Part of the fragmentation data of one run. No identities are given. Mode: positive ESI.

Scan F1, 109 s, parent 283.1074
# INTENSE [> 33 %]
263.108
# MODERATE [8–33 %]
239.148, 193.066, 177.101, 232.075
# FAINT [≤ 8 %]
268.763, 281.202, 195.060, 135.090, 219.078, 263.077, 233.051, 84.050, 264.114, 217.050, 263.915, 227.877, 133.087, 264.320, 250.925

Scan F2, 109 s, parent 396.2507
# INTENSE [> 33 %]
158.118
# MODERATE [8–33 %]
239.155, 351.131, 231.040, 95.090, 396.253, 263.073, 325.889, 350.329, 207.017, 350.857, 351.878, 151.021, 159.121, 311.919, 339.158
# FAINT [≤ 8 %]
377.357, 227.012, 348.004, 215.100, 312.365, 157.119, 219.049, 129.126, 239.813, 292.897, 351.184, 240.274

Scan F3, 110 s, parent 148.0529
# INTENSE [> 33 %]
139.050
# MODERATE [8–33 %]
126.050, 129.966, 100.989, 120.981, 82.980, 122.093, 130.015

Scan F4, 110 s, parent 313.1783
# INTENSE [> 33 %]
145.086, 101.058, 239.158, 269.919, 99.045, 151.098, 133.098, 163.075, 269.195
# MODERATE [8–33 %]
189.105, 195.123, 179.121, 269.161, 225.133, 163.092, 271.914, 241.149, 294.910, 133.076, 225.012, 240.144, 297.304
# FAINT [≤ 8 %]
284.711, 299.155

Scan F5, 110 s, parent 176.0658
# INTENSE [> 33 %]
176.066, 154.055
# MODERATE [8–33 %]
101.005, 158.002, 116.974, 125.064, 159.968, 132.042, 169.941, 166.097
# FAINT [≤ 8 %]
106.941

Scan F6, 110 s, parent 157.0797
# INTENSE [> 33 %]
157.084
# MODERATE [8–33 %]
95.085, 123.083, 126.041, 124.088
# FAINT [≤ 8 %]
139.108, 134.976, 139.076, 116.974, 141.087

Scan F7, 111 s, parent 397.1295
# INTENSE [> 33 %]
351.133
# MODERATE [8–33 %]
263.081, 352.135, 307.110, 219.053
# FAINT [≤ 8 %]
264.081, 281.086, 341.875, 158.967, 308.107, 299.349, 175.036, 309.126, 103.063, 193.038, 370.924, 350.883, 353.124, 235.066, 245.068, 293.907, 207.055, 248.149, 376.891, 215.094, 382.879, 251.080, 349.116

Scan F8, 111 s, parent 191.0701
# INTENSE [> 33 %]
191.073, 84.958, 143.996
# MODERATE [8–33 %]
138.042, 116.990, 145.052, 183.178, 166.988, 175.095, 131.080, 116.034, 157.018, 125.985, 167.167
# FAINT [≤ 8 %]
114.111

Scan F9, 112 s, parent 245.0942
# INTENSE [> 33 %]
245.097
# MODERATE [8–33 %]
185.088, 227.106, 194.071, 221.932, 230.944

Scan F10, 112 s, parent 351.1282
# INTENSE [> 33 %]
349.182, 85.101, 349.140, 307.108, 175.029, 322.965, 264.885, 303.926, 204.054, 285.846, 309.199, 265.083, 131.002, 332.893, 233.064, 273.935, 322.896, 308.110
# MODERATE [8–33 %]
316.974, 307.871, 308.897

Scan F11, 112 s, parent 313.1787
# INTENSE [> 33 %]
101.060, 145.085, 207.123, 89.058
# MODERATE [8–33 %]
107.074, 133.083, 225.131, 151.089, 195.121, 184.132, 308.911, 260.894, 181.093, 90.087, 165.103, 297.895, 269.158, 95.084, 145.053, 287.869, 251.145, 149.056, 295.919, 298.172, 295.174, 177.106, 191.129, 251.076

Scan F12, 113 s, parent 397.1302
# INTENSE [> 33 %]
351.131
# MODERATE [8–33 %]
352.134, 307.107, 263.082
# FAINT [≤ 8 %]
219.052, 353.135, 237.064, 264.079, 157.075, 157.034, 338.885, 352.906, 245.060, 101.060, 181.036, 189.042, 369.112, 353.865, 207.046, 258.948, 349.995, 395.188, 378.158, 394.920, 219.097, 349.837, 268.869, 351.812

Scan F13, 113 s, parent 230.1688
# INTENSE [> 33 %]
112.113, 140.107, 95.085
# MODERATE [8–33 %]
158.117, 99.081, 184.960, 193.156, 212.161, 213.173, 141.109, 211.923, 123.072, 96.132
# FAINT [≤ 8 %]
163.086

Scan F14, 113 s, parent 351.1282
# INTENSE [> 33 %]
349.190, 307.105, 325.875, 153.058, 188.076, 211.047, 264.083, 245.096, 340.074, 276.855, 257.852
# MODERATE [8–33 %]
309.118, 177.044, 263.079, 325.193
# FAINT [≤ 8 %]
310.329, 325.230

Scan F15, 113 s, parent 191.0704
# INTENSE [> 33 %]
162.003, 191.069, 108.917, 166.980, 144.071, 84.962, 169.059
# MODERATE [8–33 %]
154.055, 189.045, 109.101
# FAINT [≤ 8 %]
164.170

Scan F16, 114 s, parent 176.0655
# INTENSE [> 33 %]
176.068
# MODERATE [8–33 %]
154.055, 132.044
# FAINT [≤ 8 %]
141.050, 145.014, 132.061, 158.001, 113.035, 154.086, 163.025, 156.969, 110.027, 119.030, 83.086, 116.977, 130.999, 123.033, 158.965

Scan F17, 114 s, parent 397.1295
# INTENSE [> 33 %]
351.131
# MODERATE [8–33 %]
307.102, 352.134, 263.079
# FAINT [≤ 8 %]
219.053, 237.068, 395.183, 175.030, 308.112, 225.067, 233.069, 251.077, 281.090, 353.134, 289.095, 238.058, 149.030, 304.837, 245.073, 251.184, 306.979, 349.108, 351.247, 311.188, 338.916, 189.046, 201.041, 283.896

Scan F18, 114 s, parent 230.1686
# INTENSE [> 33 %]
95.085, 112.111, 140.107, 212.167
# MODERATE [8–33 %]
158.112, 141.095, 183.922, 210.982, 111.115, 155.013, 166.130, 159.118, 203.928
# FAINT [≤ 8 %]
195.904

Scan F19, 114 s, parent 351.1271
# INTENSE [> 33 %]
307.099, 349.183, 263.077, 251.080, 272.914, 205.097
# MODERATE [8–33 %]
229.071, 233.066, 314.880, 307.144, 159.103, 315.878, 298.114, 349.140, 310.883

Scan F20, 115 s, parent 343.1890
# INTENSE [> 33 %]
145.085, 341.174, 327.188, 219.121, 285.155, 181.108, 101.059, 319.184, 313.185, 133.090, 194.008, 175.097, 289.051, 319.147, 220.938, 189.107, 247.121
# MODERATE [8–33 %]
286.133, 89.058, 327.238, 212.092
# FAINT [≤ 8 %]
237.122

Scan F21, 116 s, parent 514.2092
# INTENSE [> 33 %]
235.092, 183.115
# MODERATE [8–33 %]
460.155, 328.115, 148.061, 294.102, 184.122, 368.813, 427.692, 508.254, 138.105, 217.079, 370.391, 102.054, 432.166, 377.724, 506.693, 262.180, 341.013, 378.156, 508.218, 470.268, 310.102, 253.087, 438.184, 187.077, 514.206, 293.901

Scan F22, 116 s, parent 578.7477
# INTENSE [> 33 %]
287.921, 485.223, 474.786, 509.239, 404.404, 479.464, 126.052, 147.081, 197.042, 435.060, 420.141, 534.261, 454.910, 347.144, 423.955, 378.918, 344.258, 433.137, 550.091, 544.752, 490.955, 393.813, 481.993, 539.216, 260.136, 495.924
# MODERATE [8–33 %]
457.147, 473.139

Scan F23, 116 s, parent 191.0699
# INTENSE [> 33 %]
160.057, 162.003, 182.071
# MODERATE [8–33 %]
143.992, 150.108, 162.034, 159.063, 100.037
# FAINT [≤ 8 %]
167.970

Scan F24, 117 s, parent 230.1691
# INTENSE [> 33 %]
140.106, 112.112
# MODERATE [8–33 %]
95.086, 212.166, 117.999, 159.120, 154.014, 175.148, 124.912

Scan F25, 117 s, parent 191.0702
# INTENSE [> 33 %]
191.073
# MODERATE [8–33 %]
138.040, 169.060, 160.055, 132.042, 162.004
# FAINT [≤ 8 %]
100.992, 120.080, 131.006, 148.986, 119.036, 130.089, 146.036, 112.989, 175.025, 123.965, 159.816

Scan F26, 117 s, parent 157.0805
# INTENSE [> 33 %]
157.084, 95.084
# MODERATE [8–33 %]
133.978, 145.019, 111.968, 143.979, 136.985, 117.044
# FAINT [≤ 8 %]
95.977, 124.967

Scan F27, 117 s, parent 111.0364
# INTENSE [> 33 %]
99.532, 88.023, 98.511
# MODERATE [8–33 %]
90.530, 81.515, 74.976, 108.513, 101.030

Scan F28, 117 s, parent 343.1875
# INTENSE [> 33 %]
176.105, 225.128, 145.077, 242.116, 324.924, 101.057, 237.141, 311.894, 289.281, 163.093, 309.150, 176.076, 159.088, 181.106, 337.168, 207.130, 189.061, 341.160, 269.902, 271.062, 298.151
# MODERATE [8–33 %]
323.969, 281.152, 326.173, 164.090, 89.058, 327.203

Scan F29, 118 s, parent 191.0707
# INTENSE [> 33 %]
191.073, 160.056
# MODERATE [8–33 %]
169.056, 174.107, 172.942, 116.032, 145.056, 147.047
# FAINT [≤ 8 %]
171.968, 161.089, 130.842

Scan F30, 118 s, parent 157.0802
# INTENSE [> 33 %]
157.083, 95.083
# MODERATE [8–33 %]
123.078, 142.984
# FAINT [≤ 8 %]
98.993

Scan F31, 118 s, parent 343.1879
# INTENSE [> 33 %]
145.082, 101.060, 325.029, 136.077, 207.121
# MODERATE [8–33 %]
248.941
# FAINT [≤ 8 %]
175.095, 129.080

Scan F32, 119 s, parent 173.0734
# INTENSE [> 33 %]
173.077
# MODERATE [8–33 %]
108.033, 149.937, 110.010
# FAINT [≤ 8 %]
150.015, 157.088, 126.147, 110.088, 127.117

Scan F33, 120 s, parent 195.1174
# INTENSE [> 33 %]
176.069, 176.979
# MODERATE [8–33 %]
172.966, 188.072, 132.042, 155.080, 174.970, 158.975, 89.058, 150.095, 154.053, 163.024, 177.019
# FAINT [≤ 8 %]
177.980, 176.179

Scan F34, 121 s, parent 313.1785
# INTENSE [> 33 %]
133.085, 145.085, 89.059, 151.095, 189.111, 101.058
# MODERATE [8–33 %]
163.094, 207.119, 107.071, 251.147, 146.089, 177.111
# FAINT [≤ 8 %]
225.135, 269.157, 87.048, 208.127, 184.132, 276.906, 119.068, 295.177, 102.065, 252.152, 226.138, 101.103, 110.070, 262.113, 163.119, 171.101

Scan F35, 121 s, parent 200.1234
# INTENSE [> 33 %]
154.122, 200.126
# MODERATE [8–33 %]
95.086, 112.111, 155.128
# FAINT [≤ 8 %]
182.116, 96.088, 171.113, 156.126, 153.945, 191.932, 176.014

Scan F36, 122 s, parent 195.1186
# INTENSE [> 33 %]
176.980, 158.971, 133.084, 89.060, 176.069, 139.035
# MODERATE [8–33 %]
154.072, 177.112, 169.133

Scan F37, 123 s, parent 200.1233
# INTENSE [> 33 %]
154.122, 200.126
# MODERATE [8–33 %]
112.111, 95.085, 155.125
# FAINT [≤ 8 %]
95.026, 96.090, 175.971, 93.072, 99.044, 181.086

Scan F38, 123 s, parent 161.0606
# INTENSE [> 33 %]
161.064
# MODERATE [8–33 %]
139.051
# FAINT [≤ 8 %]
126.045, 117.036, 148.056, 135.049, 118.999, 145.015, 118.045, 159.027, 125.993, 100.994, 116.994, 144.018, 113.039, 143.998, 82.991, 104.029

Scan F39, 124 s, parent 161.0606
# INTENSE [> 33 %]
161.064
# MODERATE [8–33 %]
139.051, 148.055
# FAINT [≤ 8 %]
126.042, 117.038, 145.017, 113.037, 119.000, 100.994, 135.048, 149.055, 125.984, 137.014, 99.043, 138.052, 95.028, 118.049, 143.071, 140.056, 120.978

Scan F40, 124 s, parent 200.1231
# INTENSE [> 33 %]
154.122
# MODERATE [8–33 %]
95.085, 112.112, 155.124
# FAINT [≤ 8 %]
154.151, 182.116, 123.167, 164.025, 183.119

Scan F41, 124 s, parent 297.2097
# INTENSE [> 33 %]
283.173, 280.189
# MODERATE [8–33 %]
234.183, 177.109, 133.084, 281.196, 89.060, 95.083
# FAINT [≤ 8 %]
154.073, 158.115, 235.182, 239.147, 262.174, 112.112, 152.104, 284.172, 97.102, 103.040, 132.114, 173.027, 141.092, 274.081, 159.122, 249.116, 279.814

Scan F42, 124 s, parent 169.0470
# INTENSE [> 33 %]
169.049, 147.037
# MODERATE [8–33 %]
162.997, 138.033, 116.019, 125.023, 148.037, 145.975, 107.072, 128.018
# FAINT [≤ 8 %]
162.830

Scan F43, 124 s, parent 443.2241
# INTENSE [> 33 %]
161.063, 302.148
# FAINT [≤ 8 %]
283.168, 159.118, 321.126, 440.277, 162.067, 303.150, 301.117, 353.155, 113.077, 217.027

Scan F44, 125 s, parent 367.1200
# INTENSE [> 33 %]
321.121
# MODERATE [8–33 %]
277.094, 322.124, 233.067, 251.078
# FAINT [≤ 8 %]
189.042, 207.051, 295.104, 323.133, 278.095, 234.069, 225.066, 367.122

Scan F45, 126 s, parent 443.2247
# INTENSE [> 33 %]
161.064, 302.148
# FAINT [≤ 8 %]
162.068, 163.060, 158.119, 303.154, 321.119, 284.178, 302.363, 233.067, 283.174, 440.286

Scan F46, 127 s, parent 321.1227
# INTENSE [> 33 %]
136.074, 277.091
# MODERATE [8–33 %]
161.061, 225.164, 240.066, 134.044, 87.041, 286.964, 188.070, 88.043, 119.048, 286.150, 225.132, 163.018, 123.078, 221.087, 273.037, 318.146, 156.101, 304.154, 207.055, 189.038, 305.167, 179.170, 258.149

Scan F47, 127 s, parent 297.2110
# INTENSE [> 33 %]
283.174, 297.214, 280.191, 234.185
# MODERATE [8–33 %]
177.110, 133.086, 281.193, 89.062
# FAINT [≤ 8 %]
123.078, 95.084, 85.099, 135.065, 152.122, 184.097, 131.068, 239.142, 197.119, 97.096, 221.136, 251.205, 147.067, 124.077, 152.095, 286.251, 235.187, 197.145, 206.094, 195.116

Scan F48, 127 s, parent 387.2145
# INTENSE [> 33 %]
387.219
# MODERATE [8–33 %]
145.082, 89.062, 207.121, 163.098
# FAINT [≤ 8 %]
317.003, 251.074, 351.157, 300.185, 269.154, 146.084, 369.217, 385.078, 189.110, 175.084, 181.107, 350.106, 281.163, 119.071, 367.300, 101.059, 314.863, 283.177, 159.104, 206.161, 205.010, 351.129, 170.082

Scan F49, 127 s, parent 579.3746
# INTENSE [> 33 %]
280.190, 297.216, 283.174
# MODERATE [8–33 %]
281.193, 234.183, 298.221, 284.174
# FAINT [≤ 8 %]
295.160, 321.122, 322.129, 235.188, 277.094, 262.173, 337.093, 280.257, 296.175, 321.154, 133.086, 323.104, 141.087, 177.108, 297.330, 89.055, 280.234, 234.985, 300.229, 283.218, 325.120

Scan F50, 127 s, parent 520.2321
# INTENSE [> 33 %]
321.122
# MODERATE [8–33 %]
322.126, 207.050, 277.093
# FAINT [≤ 8 %]
189.046, 233.067, 321.187, 251.075, 216.130, 305.136, 200.057, 236.160, 208.070, 259.084, 163.030, 278.096, 255.056, 441.120, 284.175, 306.144, 501.205, 234.066, 431.947, 235.121, 325.376, 494.859, 381.073, 209.052

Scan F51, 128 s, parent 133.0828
# INTENSE [> 33 %]
133.083, 89.059
# MODERATE [8–33 %]
107.070, 86.099
# FAINT [≤ 8 %]
113.961

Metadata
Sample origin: Homo sapiens
Instrument: maXis
This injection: clinical group: healthy; material: facial skin swab; extract: ethanol-water 1:1; method: C18 reverse phase, ESI positive, maXis
Project: Shiseido skin samples
